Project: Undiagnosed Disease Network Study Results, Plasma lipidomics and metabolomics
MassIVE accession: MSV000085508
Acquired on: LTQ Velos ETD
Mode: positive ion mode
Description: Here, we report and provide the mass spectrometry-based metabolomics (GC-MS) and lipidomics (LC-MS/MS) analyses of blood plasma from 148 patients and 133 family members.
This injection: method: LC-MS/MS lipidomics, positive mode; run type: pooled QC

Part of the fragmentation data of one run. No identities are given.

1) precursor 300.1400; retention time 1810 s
1. 283.1859;100
2. 240.1283;35
3. 265.1248;23
4. 282.1876;21
5. 244.9446;16
6. 196.0489;13
7. 258.1039;13
8. 271.0186;10
9. 126.0010;7
10. 240.8193;7
11. 180.0359;6
12. 186.2032;6
13. 151.1319;5
14. 124.1322;5

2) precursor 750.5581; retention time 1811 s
1. 750.5627;100
2. 732.5633;81
3. 663.4854;25
4. 733.4806;22
5. 692.3807;18
6. 690.3868;16
7. 614.3381;16
8. 665.3287;15
9. 715.6998;15
10. 676.6129;14
11. 731.8851;14
12. 582.4005;13
13. 709.3633;12
14. 564.4054;12

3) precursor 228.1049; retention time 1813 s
1. 167.9492;100
2. 186.9206;99
3. 170.0225;56
4. 210.0880;36
5. 211.0143;31
6. 185.9008;22
7. 169.0713;16
8. 192.0786;11
9. 187.9817;9
10. 182.2223;9
11. 193.1750;8
12. 102.0744;5
13. 128.1339;4
14. 139.1775;4

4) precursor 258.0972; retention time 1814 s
1. 241.1764;100
2. 240.1631;99
3. 199.0863;27
4. 217.9803;19
5. 198.1759;16
6. 239.1823;16
7. 171.1118;13
8. 156.0640;13
9. 185.1131;12
10. 137.1423;11
11. 190.0678;11
12. 191.0417;10
13. 212.1804;10
14. 230.2281;10

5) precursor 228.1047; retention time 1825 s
1. 167.8790;100
2. 187.0497;74
3. 210.1819;53
4. 211.1224;50
5. 186.1193;43
6. 170.0461;41
7. 169.0414;20
8. 192.0136;10
9. 110.0946;9
10. 191.0667;9
11. 209.2345;5
12. 125.0519;5
13. 188.8176;3
14. 183.1360;3

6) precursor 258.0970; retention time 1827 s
1. 240.1837;100
2. 241.2443;84
3. 199.0576;63
4. 217.9876;27
5. 198.0726;25
6. 207.1584;17
7. 184.1002;13
8. 156.1016;11
9. 223.2541;10
10. 215.1375;10
11. 217.1232;9
12. 222.1199;8
13. 190.0321;8
14. 200.0575;8

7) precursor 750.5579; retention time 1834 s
1. 732.4808;100
2. 303.1429;97
3. 733.5193;56
4. 692.1400;37
5. 731.6074;30
6. 615.0419;29
7. 714.1788;27
8. 663.4224;24
9. 690.5020;19
10. 626.5170;17
11. 715.6666;16
12. 636.1819;16
13. 304.2444;15
14. 592.4320;14

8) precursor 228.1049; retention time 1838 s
1. 167.9514;100
2. 186.9380;41
3. 211.1234;35
4. 210.2231;30
5. 170.1299;25
6. 204.9772;15
7. 186.0073;13
8. 169.1402;12
9. 187.9903;8
10. 182.0864;7
11. 185.2241;3
12. 139.0734;3
13. 193.2173;3
14. 175.1724;3

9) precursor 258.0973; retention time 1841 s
1. 241.0609;100
2. 240.1309;39
3. 198.9755;28
4. 198.0737;21
5. 212.1974;14
6. 223.1494;9
7. 239.2845;9
8. 103.0087;8
9. 168.1615;8
10. 217.8957;8
11. 175.1546;7
12. 204.9946;7
13. 128.0506;7
14. 203.2416;6

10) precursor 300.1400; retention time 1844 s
1. 283.1416;100
2. 239.8763;36
3. 259.0603;31
4. 272.1912;28
5. 114.0823;24
6. 200.1371;24
7. 258.1118;21
8. 119.1444;15
9. 168.1820;13
10. 254.1174;10
11. 265.1908;8
12. 225.9540;7
13. 81.0957;6

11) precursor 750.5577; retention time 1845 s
1. 732.5808;100
2. 692.5013;66
3. 733.4940;51
4. 690.2352;49
5. 715.2913;36
6. 662.5969;35
7. 691.4773;28
8. 731.6548;27
9. 652.6443;25
10. 663.5735;22
11. 741.8823;21
12. 626.5847;19
13. 620.4620;17
14. 619.0652;17

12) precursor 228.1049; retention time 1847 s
1. 167.8857;100
2. 187.0042;56
3. 169.9891;43
4. 210.9866;35
5. 210.0828;18
6. 186.0126;17
7. 168.9561;16
8. 192.1610;13
9. 187.9446;9
10. 129.1174;5
11. 108.0909;4
12. 182.1971;3
13. 204.9965;3
14. 200.1915;2

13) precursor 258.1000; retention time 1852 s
1. 241.0944;100
2. 240.1972;55
3. 238.9939;38
4. 197.9963;26
5. 198.9925;24
6. 212.2069;12
7. 217.0855;12
8. 223.2560;11
9. 215.2624;10
10. 156.1101;10
11. 190.0104;7
12. 90.1060;6
13. 168.1351;6
14. 218.0368;6

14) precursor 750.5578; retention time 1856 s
1. 732.5176;100
2. 690.5441;42
3. 663.5993;36
4. 715.4998;31
5. 692.4215;31
6. 731.7741;25
7. 733.6080;18
8. 691.8122;18
9. 415.2332;18
10. 620.3965;15
11. 537.0734;14
12. 614.1083;14
13. 711.9009;14
14. 656.4200;13

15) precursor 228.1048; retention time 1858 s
1. 167.9860;100
2. 186.9408;62
3. 210.1876;30
4. 185.9923;27
5. 170.0208;25
6. 169.0293;24
7. 211.0566;24
8. 192.2218;11
9. 188.0102;9
10. 204.9890;8
11. 182.1805;5
12. 152.1269;4
13. 193.1819;3
14. 183.2043;3

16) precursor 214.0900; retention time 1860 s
1. 197.0428;100
2. 196.0500;71
3. 154.0897;20
4. 179.1164;19
5. 156.0447;14
6. 158.0304;13
7. 172.1046;12
8. 186.1831;12
9. 114.0436;12
10. 157.0914;11
11. 169.0832;7
12. 98.0189;7
13. 154.8918;7
14. 137.1013;6

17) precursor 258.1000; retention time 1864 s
1. 241.1584;100
2. 240.0661;64
3. 198.9460;33
4. 198.1264;15
5. 216.0956;13
6. 213.1003;8
7. 184.2216;7
8. 223.1858;6
9. 186.2282;5
10. 168.0365;5
11. 217.9276;5
12. 190.0080;4
13. 100.0380;4
14. 181.2212;4

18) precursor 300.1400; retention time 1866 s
1. 283.2278;100
2. 212.2266;76
3. 241.1869;55
4. 235.0925;30
5. 281.7235;23
6. 105.9693;16
7. 193.0970;16
8. 99.0923;15
9. 122.1178;14
10. 264.2328;13
11. 214.7803;12
12. 258.0229;11
13. 96.0950;10
14. 156.0847;7

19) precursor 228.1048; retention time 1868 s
1. 168.0166;100
2. 186.8773;80
3. 211.0547;36
4. 192.1564;19
5. 185.9830;17
6. 187.7910;10
7. 182.0597;9
8. 167.0677;6
9. 103.1173;5
10. 164.2063;5
11. 121.0939;5
12. 213.1459;4
13. 193.1050;4
14. 156.9787;4

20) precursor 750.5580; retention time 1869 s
1. 732.6763;100
2. 692.4180;95
3. 733.4156;83
4. 715.5510;82
5. 636.0636;51
6. 731.8828;48
7. 714.4518;41
8. 652.6392;36
9. 663.4762;34
10. 690.8010;32
11. 689.8779;32
12. 691.6829;31
13. 709.3184;28
14. 616.4670;26

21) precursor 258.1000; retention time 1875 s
1. 240.2784;100
2. 241.1711;97
3. 199.0448;53
4. 110.9428;26
5. 215.2159;26
6. 215.9811;25
7. 194.1796;22
8. 230.0518;20
9. 128.1266;19
10. 135.0340;18
11. 198.1068;18
12. 213.1966;16
13. 185.1434;14
14. 184.2126;14

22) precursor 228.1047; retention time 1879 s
1. 186.9902;100
2. 167.9328;90
3. 170.0607;49
4. 185.9797;27
5. 210.2202;27
6. 169.0563;24
7. 211.1477;24
8. 188.0349;10
9. 205.1343;10
10. 175.0489;8
11. 151.0216;6
12. 182.1907;5
13. 185.1895;4
14. 193.1047;4

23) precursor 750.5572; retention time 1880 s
1. 732.5661;100
2. 690.4977;45
3. 733.5367;33
4. 663.4255;32
5. 614.4000;32
6. 692.4124;30
7. 715.5389;26
8. 709.4922;25
9. 676.6615;15
10. 714.5067;14
11. 646.5672;13
12. 704.4334;13
13. 582.3243;12
14. 665.3457;12

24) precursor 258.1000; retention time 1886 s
1. 241.2128;100
2. 240.1254;93
3. 199.1926;27
4. 216.8410;16
5. 198.1165;16
6. 212.8401;12
7. 239.2038;12
8. 200.0531;10
9. 109.1220;9
10. 223.1907;8
11. 163.0116;8
12. 216.0552;7
13. 127.9719;7
14. 153.0625;7

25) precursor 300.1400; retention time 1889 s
1. 282.2770;100
2. 283.1922;56
3. 240.1140;46
4. 142.1672;28
5. 154.1552;25
6. 226.1889;18
7. 224.7536;13
8. 111.0027;13
9. 258.0887;11
10. 265.3032;10
11. 258.9459;10
12. 256.0350;8
13. 165.0515;5
14. 193.0996;4

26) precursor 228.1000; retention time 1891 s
1. 168.0252;100
2. 186.9649;76
3. 210.1135;38
4. 211.0684;37
5. 185.8595;33
6. 170.0475;32
7. 168.9489;26
8. 182.2282;7
9. 184.0772;5
10. 98.0642;5
11. 188.2308;5
12. 193.2266;4
13. 213.1800;4
14. 114.0988;3

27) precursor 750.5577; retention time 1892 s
1. 732.4615;100
2. 733.5393;47
3. 692.2704;39
4. 663.4814;35
5. 690.9938;21
6. 740.3304;18
7. 665.3616;18
8. 634.8278;15
9. 714.8104;15
10. 706.6441;14
11. 720.1071;14
12. 582.4716;13
13. 632.2946;12
14. 715.5925;11

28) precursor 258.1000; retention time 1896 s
1. 240.1726;100
2. 241.1735;95
3. 199.0576;36
4. 198.1461;24
5. 184.1584;12
6. 123.1104;11
7. 223.1996;10
8. 189.8805;10
9. 213.1942;9
10. 211.1211;8
11. 197.1460;6
12. 200.0943;6
13. 147.0684;6
14. 121.1120;5

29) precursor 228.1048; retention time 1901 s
1. 167.8223;100
2. 186.9440;86
3. 170.0045;49
4. 210.1108;37
5. 211.0798;33
6. 186.0827;26
7. 204.9233;23
8. 192.1431;22
9. 187.9796;18
10. 169.0848;17
11. 182.0709;11
12. 106.0635;7
13. 193.0692;6
14. 120.8463;5

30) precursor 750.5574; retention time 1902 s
1. 732.5690;100
2. 690.5830;49
3. 715.5313;43
4. 731.7307;40
5. 692.4872;37
6. 663.3944;35
7. 691.7236;25
8. 614.2531;20
9. 733.5480;20
10. 714.5610;19
11. 704.1541;18
12. 689.6002;16
13. 577.5962;15
14. 636.2429;15

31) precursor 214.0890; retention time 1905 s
1. 196.0765;100
2. 197.1286;99
3. 171.1322;33
4. 139.0953;31
5. 179.1927;29
6. 172.0913;26
7. 158.0103;24
8. 114.0937;20
9. 178.0391;16
10. 132.0048;13
11. 123.1152;11
12. 157.0005;10
13. 141.0884;8
14. 120.0109;8

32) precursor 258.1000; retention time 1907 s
1. 240.0339;100
2. 241.1047;79
3. 198.0344;19
4. 199.0789;19
5. 218.0147;10
6. 130.0024;9
7. 213.1400;8
8. 170.2177;7
9. 184.1502;6
10. 189.9793;5
11. 229.0954;5
12. 168.1413;5
13. 137.1351;5
14. 152.1368;4

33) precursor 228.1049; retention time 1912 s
1. 167.8960;100
2. 186.9417;79
3. 169.9910;70
4. 210.2232;30
5. 211.1899;20
6. 186.0350;19
7. 168.9277;11
8. 182.1411;11
9. 191.9973;10
10. 204.9866;6
11. 200.1485;6
12. 196.1113;5
13. 193.1129;5
14. 121.8847;5

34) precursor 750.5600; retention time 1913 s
1. 732.5671;100
2. 692.3825;73
3. 690.5347;68
4. 733.5601;66
5. 663.4105;57
6. 715.6635;45
7. 614.2386;41
8. 714.5250;38
9. 731.8989;28
10. 522.2147;26
11. 665.2729;25
12. 689.4681;24
13. 691.3636;24
14. 676.3644;21

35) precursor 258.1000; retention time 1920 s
1. 241.2156;100
2. 240.2271;60
3. 199.1339;31
4. 198.2089;17
5. 154.1665;16
6. 183.7991;11
7. 190.0523;10
8. 168.1810;8
9. 125.0311;7
10. 230.2717;7
11. 212.0104;6
12. 222.1809;6
13. 181.1876;6
14. 239.1892;6

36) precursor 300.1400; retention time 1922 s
1. 282.1639;100
2. 240.0790;73
3. 283.2435;49
4. 257.9134;41
5. 264.0586;38
6. 159.1785;27
7. 127.9786;23
8. 199.1853;15
9. 155.0270;15
10. 210.1746;13
11. 113.0505;9
12. 256.9323;8
13. 206.0515;7
14. 186.8758;6

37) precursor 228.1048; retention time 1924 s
1. 186.9240;100
2. 167.9100;99
3. 210.9783;70
4. 169.9810;51
5. 210.1782;46
6. 186.0173;37
7. 168.9778;16
8. 193.1275;12
9. 192.1231;12
10. 182.0294;9
11. 205.0913;8
12. 110.1115;7
13. 133.8710;7
14. 98.0860;6

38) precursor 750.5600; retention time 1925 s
1. 732.5682;100
2. 690.5483;52
3. 733.5306;38
4. 692.5014;36
5. 715.6779;24
6. 582.2101;22
7. 614.1629;21
8. 691.8313;18
9. 731.8889;18
10. 521.3463;17
11. 663.6270;16
12. 535.9915;16
13. 709.5643;15
14. 714.7081;15

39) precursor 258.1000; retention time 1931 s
1. 240.0997;100
2. 241.1418;95
3. 199.0267;38
4. 198.0294;21
5. 151.0398;19
6. 197.0702;17
7. 190.0711;17
8. 241.8426;15
9. 218.0324;15
10. 216.9873;13
11. 216.1613;13
12. 230.1305;13
13. 168.0821;10
14. 214.9484;10

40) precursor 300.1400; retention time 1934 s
1. 283.2959;100
2. 212.1054;70
3. 282.1739;53
4. 239.9925;53
5. 113.9828;37
6. 265.1186;36
7. 141.0011;23
8. 258.2746;22
9. 271.1857;19
10. 197.0795;18
11. 214.1828;14
12. 122.0109;14
13. 102.1294;14
14. 198.7630;13

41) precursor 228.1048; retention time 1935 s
1. 167.9442;100
2. 187.0407;60
3. 170.0125;55
4. 210.0765;33
5. 211.0712;25
6. 186.1670;22
7. 169.1730;21
8. 182.1338;19
9. 192.1289;15
10. 191.1399;9
11. 184.2374;7
12. 188.1389;6
13. 204.9149;6
14. 165.1165;6

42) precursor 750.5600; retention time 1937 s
1. 732.5472;100
2. 733.4747;61
3. 715.6397;50
4. 690.3925;46
5. 692.3007;34
6. 731.8170;30
7. 663.4548;22
8. 615.1971;21
9. 714.6066;20
10. 676.5168;17
11. 626.5486;17
12. 614.0757;16
13. 356.2763;15
14. 691.6634;14

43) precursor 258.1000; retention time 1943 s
1. 241.1721;100
2. 240.1485;39
3. 199.0774;27
4. 198.1023;23
5. 223.1353;16
6. 190.0044;16
7. 217.9696;16
8. 217.1812;12
9. 186.0756;12
10. 138.1198;11
11. 127.8860;8
12. 213.0536;7
13. 185.0589;7
14. 155.0637;7

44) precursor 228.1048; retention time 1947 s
1. 167.9301;100
2. 170.0032;64
3. 211.1745;30
4. 210.1110;27
5. 209.1692;17
6. 167.0729;15
7. 110.0280;11
8. 112.0541;9
9. 165.9080;7
10. 169.0794;6
11. 191.1881;6
12. 204.8259;6
13. 155.1105;5
14. 151.1895;5

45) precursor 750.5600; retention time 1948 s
1. 732.4163;100
2. 692.3364;61
3. 690.3334;55
4. 733.2349;51
5. 691.5266;45
6. 731.6953;43
7. 663.5294;41
8. 672.4673;28
9. 614.0741;25
10. 582.5115;24
11. 715.8871;24
12. 689.3815;23
13. 714.2207;22
14. 656.3394;21

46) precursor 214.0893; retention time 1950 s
1. 197.0737;100
2. 196.0538;80
3. 172.0815;35
4. 154.1497;18
5. 138.8906;14
6. 122.9736;10
7. 179.0213;10
8. 186.1604;9
9. 150.1497;8
10. 157.9545;8
11. 172.8854;8
12. 136.8881;7
13. 137.9794;7
14. 119.9448;7

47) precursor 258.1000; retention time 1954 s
1. 241.1454;100
2. 240.0452;81
3. 198.0435;44
4. 199.0137;25
5. 212.1808;16
6. 189.9358;15
7. 213.1061;14
8. 201.1072;13
9. 223.1556;12
10. 175.1749;11
11. 170.0215;9
12. 176.0389;8
13. 138.8973;8
14. 215.0788;8

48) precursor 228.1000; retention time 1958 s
1. 167.8399;100
2. 187.0313;86
3. 169.9388;51
4. 211.0198;45
5. 186.0527;32
6. 169.0087;25
7. 210.0830;19
8. 187.9643;10
9. 205.0410;10
10. 122.1047;8
11. 193.1481;7
12. 154.0111;6
13. 192.1100;6
14. 204.1127;6

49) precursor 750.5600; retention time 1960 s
1. 732.4849;100
2. 690.3471;44
3. 733.5601;44
4. 692.4028;32
5. 714.4686;30
6. 709.1652;25
7. 614.3079;22
8. 634.7779;17
9. 620.2747;16
10. 715.6023;15
11. 704.5107;15
12. 615.2286;14
13. 616.2463;14
14. 691.2662;14

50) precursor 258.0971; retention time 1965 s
1. 241.0620;100
2. 240.0431;51
3. 199.0575;36
4. 239.0639;17
5. 183.1895;12
6. 223.0102;10
7. 191.0050;10
8. 125.0301;9
9. 248.7313;9
10. 217.9297;9
11. 184.1324;9
12. 98.0795;8
13. 211.9494;7
14. 106.0707;7

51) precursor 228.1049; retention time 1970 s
1. 167.9736;100
2. 187.0069;62
3. 170.0599;40
4. 210.1934;31
5. 186.2222;29
6. 211.0667;21
7. 192.2316;14
8. 187.9823;10
9. 193.2119;8
10. 182.1086;6
11. 168.9902;6
12. 185.2050;5
13. 151.0285;4
14. 205.0145;4

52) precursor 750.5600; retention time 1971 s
1. 732.5848;100
2. 690.7172;48
3. 731.7335;45
4. 692.2982;40
5. 689.7960;39
6. 714.1362;34
7. 614.0049;34
8. 715.3668;29
9. 620.8572;22
10. 664.9629;21
11. 634.0346;20
12. 663.4276;20
13. 614.9280;19
14. 461.3533;16

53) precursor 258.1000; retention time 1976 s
1. 241.1060;100
2. 240.1740;42
3. 198.0891;25
4. 198.9730;23
5. 217.8652;17
6. 239.1755;13
7. 189.9087;10
8. 197.1306;8
9. 191.0751;8
10. 217.1009;8
11. 213.1439;8
12. 140.8647;7
13. 168.0376;7
14. 230.1560;7

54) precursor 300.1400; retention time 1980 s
1. 282.1474;100
2. 283.1555;75
3. 257.9504;51
4. 213.2172;41
5. 245.1717;29
6. 240.1380;24
7. 256.9634;19
8. 194.1749;9
9. 189.2217;8
10. 265.2888;8
11. 223.1844;5
12. 209.1798;4

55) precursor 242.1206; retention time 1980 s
1. 181.9341;100
2. 224.0218;14
3. 182.8987;12
4. 169.0763;9
5. 199.9773;8
6. 225.1247;7
7. 184.0131;6
8. 206.2225;4
9. 196.0393;3
10. 156.1997;3

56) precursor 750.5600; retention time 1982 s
1. 102.1272;100
2. 665.5493;60
3. 227.8833;57
4. 503.8383;57
5. 670.8533;57
6. 376.8143;54
7. 109.0851;52
8. 267.2705;50

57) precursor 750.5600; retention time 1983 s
1. 732.5439;100
2. 692.2663;79
3. 690.4727;71
4. 714.4501;49
5. 715.5438;48
6. 663.3060;32
7. 731.7640;28
8. 665.6927;27
9. 733.5681;20
10. 709.5743;20
11. 614.3387;19
12. 322.2144;19
13. 564.6371;18
14. 561.9986;17

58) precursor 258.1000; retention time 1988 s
1. 241.0829;100
2. 240.1610;94
3. 199.0293;39
4. 239.2935;24
5. 222.0118;24
6. 216.1599;23
7. 212.0124;21
8. 198.0033;20
9. 217.9782;18
10. 184.8962;15
11. 212.8237;14
12. 223.1391;12
13. 152.8427;11
14. 123.1062;10

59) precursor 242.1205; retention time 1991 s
1. 181.9479;100
2. 224.2309;16
3. 183.0822;13
4. 169.1810;11
5. 225.1147;9
6. 200.1200;8
7. 223.1556;5
8. 198.9857;3
9. 154.1358;3
10. 106.0636;2

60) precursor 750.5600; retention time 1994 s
1. 732.3724;100
2. 692.2496;45
3. 690.3611;34
4. 733.3362;29
5. 592.1896;27
6. 687.4256;27
7. 665.2000;21
8. 614.3378;20
9. 715.8239;20
10. 663.2882;17
11. 714.7316;17
12. 709.2404;13
13. 620.3361;13
14. 632.6044;13

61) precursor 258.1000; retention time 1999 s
1. 241.0671;100
2. 240.2263;49
3. 198.9833;21
4. 198.0595;15
5. 222.2395;12
6. 210.0743;12
7. 189.8950;11
8. 215.9446;8
9. 217.9159;8
10. 167.1728;7
11. 213.0717;7
12. 98.0793;7
13. 183.0401;5
14. 181.1382;5

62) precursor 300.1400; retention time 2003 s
1. 282.1849;100
2. 283.2606;48
3. 242.8933;33
4. 137.0931;28
5. 273.0178;23
6. 106.0858;21
7. 242.1549;17
8. 112.1025;16
9. 224.9549;12
10. 240.0374;12
11. 123.1160;9
12. 208.9214;9
13. 156.1169;7
14. 167.9106;6

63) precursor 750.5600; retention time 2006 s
1. 732.5466;100
2. 731.7660;48
3. 733.4816;43
4. 692.4648;34
5. 715.4964;31
6. 714.6022;28
7. 615.2183;24
8. 662.6976;24
9. 704.5212;21
10. 709.1469;19
11. 652.4653;15
12. 564.1290;14
13. 562.3446;14
14. 690.3893;13

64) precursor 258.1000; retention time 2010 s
1. 241.1349;100
2. 240.1790;93
3. 199.0122;43
4. 218.0057;30
5. 239.2897;23
6. 198.0581;23
7. 189.8858;20
8. 138.8787;17
9. 137.0308;13
10. 215.2064;13
11. 213.1042;11
12. 109.0984;10
13. 230.0555;10
14. 183.1911;10

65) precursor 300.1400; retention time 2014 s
1. 282.2291;100
2. 283.1389;86
3. 219.1497;28
4. 257.8288;17
5. 196.8097;15
6. 153.0957;12
7. 265.2845;9
8. 255.0598;6
9. 239.2024;4
10. 244.0579;4

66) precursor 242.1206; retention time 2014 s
1. 181.9252;100
2. 224.1846;17
3. 182.8210;10
4. 169.0938;8
5. 199.9615;4
6. 225.2290;3
7. 98.0269;3

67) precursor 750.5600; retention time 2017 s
1. 732.3908;100
2. 733.5435;38
3. 692.3250;35
4. 690.2329;34
5. 715.5316;21
6. 663.4653;19
7. 691.0303;14
8. 613.3962;14
9. 719.6447;13
10. 615.1216;12
11. 723.6127;12
12. 614.1006;11
13. 707.9272;10
14. 693.3599;10

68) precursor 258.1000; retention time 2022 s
1. 241.0123;100
2. 240.1796;75
3. 198.9733;40
4. 197.8845;26
5. 201.0101;24
6. 141.0209;19
7. 169.0187;15
8. 214.0063;14
9. 189.9507;14
10. 175.2033;12
11. 212.2626;12
12. 106.1324;12
13. 216.9402;10
14. 116.0384;10

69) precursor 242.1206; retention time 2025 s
1. 182.0104;100
2. 224.2045;21
3. 182.9323;12
4. 206.0777;7
5. 169.0679;5
6. 184.0965;4
7. 225.2073;4
8. 200.1441;3
9. 205.0550;2
10. 178.0160;2

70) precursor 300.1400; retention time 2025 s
1. 283.1231;100
2. 282.2053;77
3. 270.1360;31
4. 240.0716;16
5. 242.0699;15
6. 114.1529;12
7. 198.1412;11
8. 265.1917;8
9. 185.9497;8
10. 124.0826;8
11. 227.2644;4
12. 258.8210;4
13. 96.0302;4
14. 180.0939;4

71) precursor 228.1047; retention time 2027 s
1. 168.0028;100
2. 186.9699;81
3. 169.9991;52
4. 209.9486;37
5. 186.0793;37
6. 211.0514;36
7. 192.2135;35
8. 169.0387;21
9. 193.2049;10
10. 188.0111;7
11. 123.0774;5
12. 152.1932;4
13. 204.9459;4
14. 165.1559;4

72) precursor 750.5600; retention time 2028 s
1. 732.8040;100
2. 731.9401;72
3. 692.4170;57
4. 690.5584;54
5. 715.6000;46
6. 663.4454;43
7. 614.3155;42
8. 676.6846;41
9. 733.6949;40
10. 691.5438;38
11. 709.9088;38
12. 714.3939;35
13. 546.4028;22
14. 723.4051;22

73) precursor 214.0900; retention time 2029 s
1. 196.1711;100
2. 197.1410;46
3. 154.1176;34
4. 179.0732;23
5. 139.0522;22
6. 123.0790;16
7. 115.1469;11
8. 157.1628;9
9. 172.1538;8
10. 181.0773;4
11. 112.1146;4
12. 158.0441;3
13. 122.0671;3
14. 172.8633;3

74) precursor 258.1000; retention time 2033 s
1. 241.2242;100
2. 240.2623;95
3. 198.9613;32
4. 128.0532;28
5. 216.1594;25
6. 213.2733;19
7. 190.9631;19
8. 217.1567;15
9. 183.0347;13
10. 129.1019;13
11. 200.1887;12
12. 198.1749;11
13. 227.2629;10
14. 223.2357;9

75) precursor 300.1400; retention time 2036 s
1. 283.1484;100
2. 240.0940;43
3. 154.1682;23
4. 282.1570;22
5. 162.0344;18
6. 136.1380;18
7. 258.9532;13
8. 209.2510;13
9. 126.0702;13
10. 255.1008;11
11. 276.9870;10
12. 112.0194;8
13. 209.9542;8
14. 174.9997;7

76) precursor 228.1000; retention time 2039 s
1. 186.8961;100
2. 167.9097;90
3. 169.9062;52
4. 210.0957;29
5. 210.9893;28
6. 169.1107;15
7. 192.1601;11
8. 186.0817;9
9. 182.1514;9
10. 204.9703;8
11. 187.9294;6
12. 124.0367;4
13. 125.0173;4
14. 200.0786;4

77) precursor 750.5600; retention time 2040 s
1. 732.3541;100
2. 692.2665;46
3. 690.1513;30
4. 733.4643;23
5. 715.5708;18
6. 714.4126;16
7. 663.4478;15
8. 666.0674;15
9. 709.1535;12
10. 665.3713;11
11. 613.2330;10
12. 664.6599;10
13. 354.1317;9
14. 371.1549;9

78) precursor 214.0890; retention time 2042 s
1. 197.1538;100
2. 196.0679;98
3. 154.0387;29
4. 172.1518;29
5. 179.0610;28
6. 178.0673;28
7. 114.0825;16
8. 155.0845;15
9. 122.9814;14
10. 100.0278;14
11. 146.0883;14
12. 99.1268;11
13. 98.1025;11
14. 157.0753;9
